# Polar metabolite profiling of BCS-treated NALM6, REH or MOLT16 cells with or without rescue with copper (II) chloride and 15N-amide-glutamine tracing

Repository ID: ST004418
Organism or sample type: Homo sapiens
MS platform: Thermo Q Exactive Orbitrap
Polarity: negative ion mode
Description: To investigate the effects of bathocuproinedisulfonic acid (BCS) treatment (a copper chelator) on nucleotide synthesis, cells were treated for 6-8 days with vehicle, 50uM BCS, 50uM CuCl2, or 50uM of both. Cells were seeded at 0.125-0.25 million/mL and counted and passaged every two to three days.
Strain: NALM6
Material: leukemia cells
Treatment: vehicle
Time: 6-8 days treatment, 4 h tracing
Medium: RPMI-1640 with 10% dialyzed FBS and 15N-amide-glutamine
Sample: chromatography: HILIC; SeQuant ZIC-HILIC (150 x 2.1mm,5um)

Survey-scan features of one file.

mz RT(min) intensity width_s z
229.017 5.45 3.5e6 8 -
364.992 5.45 3.1e6 6 -
173.008 5.45 3.1e6 36 -
154.998 5.45 3.0e6 12 -
394.757 5.46 7.1e6 7 -
394.965 5.47 2.7e9 84 1
790.939 5.47 4.1e8 57 1
276.988 5.47 3.6e7 71 -
87.885 5.47 1.9e7 52 -
151.982 5.47 9.4e6 26 -
87.997 5.47 5.6e6 16 -
398.967 5.47 5.3e6 16 -
260.969 5.47 3.6e6 7 -
795.938 5.47 2.9e6 13 -
87.884 5.49 6.4e6 58 -
98.743 5.49 5.4e6 81 -
197.978 5.49 4.8e6 46 -
164.019 5.49 4.6e6 55 -
306.967 5.49 3.9e6 4 -
278.984 5.49 3.8e6 25 -
305.971 5.52 6.4e6 85 -
174.003 5.52 4.8e6 97 -
261.974 5.52 3.5e6 7 -
394.923 5.52 3.3e6 22 -
304.978 5.54 9.7e6 98 -
258.979 5.54 9.7e6 23 -
257.982 5.54 3.7e9 107 -
306.986 5.54 6.1e8 99 1
138.987 5.54 5.5e8 107 -
122.993 5.54 7.5e7 48 1
260.981 5.54 4.5e7 103 -
301.011 5.54 7.1e6 96 1
94.996 5.54 6.0e6 32 -
177.980 5.54 5.6e6 91 -
228.997 5.54 3.6e6 11 -
394.987 5.56 1.0e7 64 -
259.984 5.57 3.9e8 107 -
140.983 5.57 2.8e7 52 -
242.982 5.57 2.4e7 103 -
794.936 5.57 1.0e7 64 -
171.016 5.57 9.2e6 94 -
256.974 5.57 6.5e6 65 -
214.988 5.57 6.3e6 96 -
261.996 5.57 5.5e6 36 -
184.024 5.57 4.5e6 7 -
212.019 5.57 4.2e6 29 -
176.985 5.57 3.3e6 16 -
394.993 5.59 1.6e7 84 -
257.872 5.59 1.2e7 29 1
110.993 5.59 7.2e7 28 1
153.994 5.59 1.5e7 9 -
170.996 5.59 1.5e7 93 -
394.759 5.59 6.3e6 15 -
277.996 5.59 6.0e6 13 -
124.988 5.59 4.6e6 102 -
286.972 5.59 3.1e6 3 -
321.985 5.59 3.0e6 12 -
189.980 5.59 2.9e6 16 -
138.944 5.59 2.7e6 36 -
261.214 5.61 4.2e6 105 -
257.996 5.62 2.7e7 100 -
154.986 5.62 1.2e7 39 -
394.931 5.62 6.4e6 83 -
258.004 5.62 6.2e6 9 -
395.179 5.62 5.7e6 22 -
189.993 5.64 6.7e6 81 -
214.996 5.64 4.2e6 52 -
395.000 5.66 6.4e6 73 -
94.996 5.66 4.4e6 13 -
258.008 5.66 3.3e6 5 -
153.994 5.69 1.3e7 6 -
232.994 5.69 4.9e6 12 -
234.970 5.69 4.1e6 26 -
162.003 5.71 7.5e6 100 -
257.956 5.71 3.9e6 9 -
258.012 5.71 3.5e6 9 -
138.982 5.71 3.1e6 7 -
261.974 5.73 2.8e6 7 -
151.982 5.74 7.1e6 10 -
87.997 5.74 5.2e6 6 -
188.985 5.74 3.5e6 39 -
307.004 5.74 3.5e6 9 -
138.994 5.76 3.5e6 7 -
353.975 5.76 3.3e6 6 -
262.984 5.76 3.0e6 5 -
272.003 5.81 3.7e6 10 -
258.095 5.83 5.3e6 5 -
181.993 5.86 4.0e7 34 1
138.003 5.86 2.7e7 16 -
164.990 5.86 7.8e6 48 -
167.006 5.86 6.8e6 32 -
130.089 5.86 4.7e6 22 -
258.092 5.88 5.5e6 11 1
183.001 5.88 4.0e6 29 -
94.981 5.88 3.5e6 29 -
257.869 5.88 3.3e6 3 -
790.939 5.91 6.3e8 6 1
138.021 5.91 4.4e7 87 -
426.938 5.91 3.6e7 4 1
394.944 5.91 2.0e7 3 -
625.950 5.91 1.9e7 4 -
277.997 5.91 1.5e7 3 -
321.985 5.91 1.3e7 3 -
364.991 5.91 5.4e6 6 1
182.011 5.91 4.8e6 4 -
395.180 5.91 4.0e6 9 1
244.008 5.91 2.9e6 3 -
395.008 5.91 2.7e6 12 -
88.107 5.91 2.7e6 4 -
776.960 5.91 2.6e6 12 -
153.998 5.93 6.1e8 6 1
124.000 5.93 1.6e8 4 -
276.988 5.93 1.1e8 4 1
154.964 5.93 4.2e7 6 -
410.960 5.93 2.9e7 4 -
212.985 5.93 1.9e7 6 -
106.997 5.93 1.9e7 6 -
126.970 5.93 1.5e7 6 -
121.001 5.93 1.2e7 13 -
185.970 5.93 1.1e7 6 -
812.921 5.93 7.3e6 4 -
416.948 5.93 6.4e6 3 -
87.884 5.93 5.3e6 6 -
124.996 5.93 5.0e6 22 -
262.984 5.93 5.0e6 6 -
178.993 5.93 4.7e6 12 -
338.958 5.93 4.5e6 4 -
230.995 5.93 4.3e6 3 -
379.979 5.93 4.2e6 3 -
243.990 5.93 4.0e6 3 -
395.173 5.93 3.8e6 12 1
126.988 5.93 3.7e6 6 -
167.989 5.93 3.2e6 6 -
378.971 5.93 2.7e6 3 -
380.986 5.95 7.2e6 32 1
367.007 5.95 6.0e6 40 1
122.993 6.03 2.3e7 20 -
138.003 6.03 2.0e7 9 1
89.025 6.08 7.0e6 60 -
257.873 6.10 2.8e6 8 -
129.021 6.10 9.9e6 9 -
138.003 6.17 1.4e7 22 -
258.091 6.20 2.6e6 9 -
129.021 6.22 1.4e7 12 -
87.885 6.22 5.2e6 13 -
143.000 6.22 4.7e6 10 -
391.034 6.22 4.3e6 6 1
153.994 6.22 3.2e6 6 -
586.993 6.22 3.1e6 4 1
269.040 6.22 3.0e6 82 1
112.990 6.25 4.3e6 16 -
272.003 6.25 3.6e6 50 -
190.037 6.25 3.2e6 25 -
111.010 6.27 4.7e6 28 -
143.000 6.30 5.1e6 22 -
99.009 6.32 4.2e6 34 -
233.031 6.34 3.9e6 37 -
153.994 6.34 2.6e6 15 -
110.993 6.44 8.2e6 9 -
350.976 6.71 3.2e7 3 1
110.993 6.71 1.0e7 12 -
364.991 6.71 9.6e6 3 -
122.993 6.71 8.8e6 6 -
335.017 6.71 7.8e6 52 1
260.988 6.71 5.5e6 3 -
232.974 6.71 5.2e6 3 1
139.991 6.71 4.9e6 6 -
231.983 6.71 4.2e6 3 -
391.034 6.71 4.0e6 3 -
233.982 6.71 3.9e6 3 1
409.044 6.71 3.6e6 3 -
274.001 6.71 3.2e6 3 -
138.003 6.84 2.8e6 9 -
758.966 6.86 7.5e6 30 1
89.025 6.91 2.6e6 10 1
362.994 7.03 2.3e7 22 1
275.014 7.03 1.9e7 27 1
89.025 7.16 2.5e6 9 -
173.010 7.18 1.1e7 16 1
128.037 7.18 4.5e6 15 -
364.991 7.21 7.3e7 12 1
146.047 7.21 4.4e6 13 1
159.012 7.21 2.7e6 10 -
138.021 7.25 3.3e6 16 -
114.058 7.28 7.3e6 19 1
75.009 7.30 1.1e7 6 1
101.025 7.30 3.9e6 16 -
274.001 7.32 6.8e6 13 1
391.034 7.35 1.6e7 11 1
390.037 7.35 4.2e6 10 -
115.005 7.38 1.5e7 10 1
191.021 7.43 4.2e7 13 1
129.021 7.43 2.6e7 15 1
383.048 7.43 1.1e7 9 1
105.020 7.50 9.0e6 4 -
333.019 7.50 3.1e6 13 1
138.987 7.52 3.7e6 6 -
190.095 7.55 2.6e6 15 -
261.062 7.57 2.1e7 27 1
171.031 7.57 4.6e6 31 1
219.033 7.60 1.2e7 13 1
218.036 7.60 3.0e6 12 1
305.033 7.70 5.0e6 15 1
105.020 7.77 1.4e7 10 -
94.981 7.77 5.1e6 21 -
206.032 7.87 2.8e6 37 1
190.037 8.00 1.7e7 33 -
130.016 8.02 1.6e7 31 1
88.004 8.02 4.4e6 12 -
363.039 8.07 6.1e6 13 1
257.982 8.14 2.7e7 3 1
395.969 8.14 1.1e7 3 -
306.986 8.14 1.0e7 3 1
396.960 8.14 5.5e6 3 1
138.988 8.14 3.8e6 6 -
364.991 8.14 2.7e6 3 -
336.047 8.17 5.8e6 12 1
103.004 8.19 2.0e7 10 -
257.982 8.22 1.0e7 3 1
94.981 8.22 5.4e6 28 -
335.044 8.24 5.0e7 12 -
334.047 8.24 1.3e7 12 -
201.053 8.24 1.1e7 12 1
103.004 8.29 5.3e7 6 -
163.026 8.32 2.4e8 16 1
307.049 8.32 6.4e7 3 1
306.052 8.32 1.6e7 3 -
309.064 8.32 1.4e7 3 1
337.059 8.32 1.3e7 3 1
327.058 8.32 9.8e6 3 1
94.981 8.32 6.8e6 6 -
320.998 8.32 4.4e6 9 -
308.067 8.32 3.3e6 3 -
336.063 8.32 3.2e6 3 -
245.044 8.32 2.7e6 10 1
165.042 8.34 6.5e7 12 1
135.032 8.37 3.0e8 12 1
75.009 8.39 2.6e6 12 -
279.053 8.44 7.0e7 3 1
278.057 8.44 1.7e7 3 -
226.997 8.44 7.1e6 6 1
365.993 8.44 4.0e6 3 1
143.000 8.44 3.6e6 7 -
98.967 8.44 2.5e6 7 -
309.047 8.46 1.3e7 4 1
96.970 8.46 9.5e6 13 -
115.005 8.46 6.4e6 6 -
173.010 8.46 4.5e6 34 1
133.016 8.46 3.9e6 25 -
87.009 8.49 2.8e6 7 -
145.016 8.61 1.5e9 10 1
115.005 8.61 3.5e7 10 1
291.036 8.61 3.4e7 3 1
180.992 8.61 1.7e7 10 1
87.009 8.61 8.8e6 9 -
71.014 8.61 4.9e6 9 -
99.009 8.61 3.3e6 15 -
299.022 8.61 3.1e6 7 1
191.021 8.66 2.6e7 12 -
129.021 8.66 1.8e7 9 1
391.033 8.66 1.7e7 3 1
147.020 8.66 1.3e7 6 -
337.042 8.66 1.1e7 6 1
363.038 8.66 1.0e7 3 1
143.000 8.66 6.3e6 13 1
345.028 8.66 5.6e6 3 1
145.061 8.66 4.2e6 6 -
383.047 8.66 4.1e6 3 1
390.037 8.66 3.9e6 3 -
362.042 8.66 3.1e6 3 -
105.020 8.69 2.9e6 34 -
394.966 8.73 1.3e8 3 1
257.982 8.73 1.4e7 3 1
306.986 8.73 1.3e7 3 1
335.044 8.73 1.2e7 3 1
364.992 8.73 3.1e6 3 -
334.047 8.73 3.1e6 3 -
226.997 8.74 4.3e6 15 1
161.011 8.81 2.7e6 32 -
394.966 8.83 6.1e7 3 1
335.043 8.83 1.1e7 3 1
306.986 8.83 6.6e6 3 1
307.048 8.83 3.8e6 4 1
363.038 8.83 3.3e6 4 1
171.008 8.83 2.8e6 12 1
334.047 8.83 2.5e6 4 -
165.042 8.91 9.5e7 12 1
339.075 8.91 1.2e7 9 1
338.079 8.91 2.8e6 9 -
87.009 8.91 2.8e6 6 -
265.057 9.01 2.9e6 13 1
129.021 9.03 6.3e6 7 -
94.981 9.03 5.4e6 24 -
87.009 9.03 2.9e6 12 -
124.009 9.13 1.4e7 4 -
331.073 9.13 4.5e6 17 -
375.038 9.13 4.5e6 4 1
191.021 9.20 3.0e7 10 1
367.052 9.20 2.3e7 3 1
146.060 9.20 2.2e7 12 1
359.043 9.20 1.4e7 4 -
175.018 9.20 1.3e7 4 -
129.021 9.20 8.2e6 6 -
175.086 9.20 7.3e6 6 -
300.040 9.20 6.9e6 4 1
101.025 9.20 6.7e6 18 -
128.037 9.20 6.3e6 21 -
119.037 9.20 3.6e6 12 -
71.014 9.20 3.2e6 6 -
175.013 9.20 2.7e6 4 -
176.029 9.23 1.4e8 9 -
87.009 9.23 1.5e7 7 -
175.030 9.25 5.9e7 4 -
175.032 9.25 4.5e7 6 -
174.964 9.25 7.8e6 7 -
99.009 9.32 4.2e6 16 -
351.057 9.34 1.1e8 6 1
175.026 9.35 3.5e9 9 1
115.005 9.35 6.8e7 9 1
127.005 9.35 2.0e7 6 1
94.981 9.35 7.3e6 15 -
113.026 9.35 5.7e6 7 -
111.010 9.35 3.6e6 18 -
143.000 9.35 2.7e6 15 -
86.001 9.35 2.7e6 4 -
359.043 9.37 8.0e7 3 1
358.047 9.37 2.0e7 4 -
394.965 9.37 2.0e7 3 1
375.038 9.37 6.5e6 4 1
373.039 9.37 6.4e6 6 -
253.003 9.37 4.6e6 4 -
406.009 9.37 3.5e6 4 -
393.014 9.37 3.3e6 4 -
385.063 9.37 3.0e6 6 -
306.985 9.37 3.0e6 4 -
375.003 9.37 2.9e6 4 1
374.042 9.37 2.7e6 3 -
112.990 9.40 4.7e6 13 -
174.018 9.42 2.0e7 6 -
174.966 9.47 4.9e6 6 -
175.037 9.47 4.9e6 18 -
352.061 9.52 6.5e6 4 -
87.009 9.54 1.2e7 9 -
94.981 9.57 9.3e6 7 -
534.124 9.59 2.5e6 9 1
191.021 9.59 3.4e7 9 1
367.052 9.59 2.3e7 8 1
129.021 9.59 1.4e7 12 1
101.025 9.59 4.4e6 12 -
385.063 9.59 4.0e6 12 1
209.031 9.59 3.4e6 12 1
146.047 9.64 1.5e8 10 1
128.037 9.64 3.3e7 13 1
147.051 9.64 8.7e6 9 1
96.970 9.67 8.7e6 9 -
87.009 9.67 5.7e6 4 -
244.060 9.67 5.3e6 6 1
174.018 9.69 2.4e7 4 -
135.032 9.69 3.7e6 7 -
257.982 9.71 2.5e6 8 1
182.060 9.72 6.5e6 15 1
138.021 9.72 4.0e6 15 1
375.038 9.74 6.9e6 3 1
309.019 9.74 3.0e6 3 1
182.011 9.74 2.8e6 13 1
394.966 9.76 1.5e7 8 1
394.965 9.84 1.9e7 3 1
351.057 9.84 9.6e6 4 1
257.982 9.84 6.6e6 4 1
94.981 9.84 6.5e6 12 -
174.018 9.86 2.9e6 7 -
132.032 9.89 1.0e7 12 1
153.998 9.91 2.8e7 6 1
197.988 9.91 2.3e7 41 1
145.016 9.91 7.3e6 6 -
375.038 9.91 5.2e6 4 1
75.009 9.91 4.8e6 6 -
135.032 9.91 3.6e6 9 -
503.056 9.93 3.2e7 5 1
304.061 9.93 1.9e7 6 1
435.079 9.93 4.7e6 5 1
506.059 9.93 3.0e6 5 1
171.008 9.94 4.5e6 7 -
174.018 10.06 1.1e7 4 -
257.982 10.06 2.6e6 5 1
87.009 10.08 8.6e6 4 -
128.037 10.08 4.8e6 10 -
94.981 10.11 1.2e7 4 -
401.058 10.11 9.2e6 6 1
75.009 10.11 8.1e6 4 -
383.047 10.11 7.9e6 6 1
367.052 10.11 7.8e6 7 1
101.025 10.11 6.8e6 6 -
99.009 10.11 6.6e6 4 -
385.063 10.11 5.3e6 7 1
164.058 10.11 5.2e6 7 1
85.030 10.11 3.8e6 6 -
409.044 10.13 2.4e7 6 1
427.054 10.13 1.5e7 6 1
391.033 10.13 1.2e7 6 1
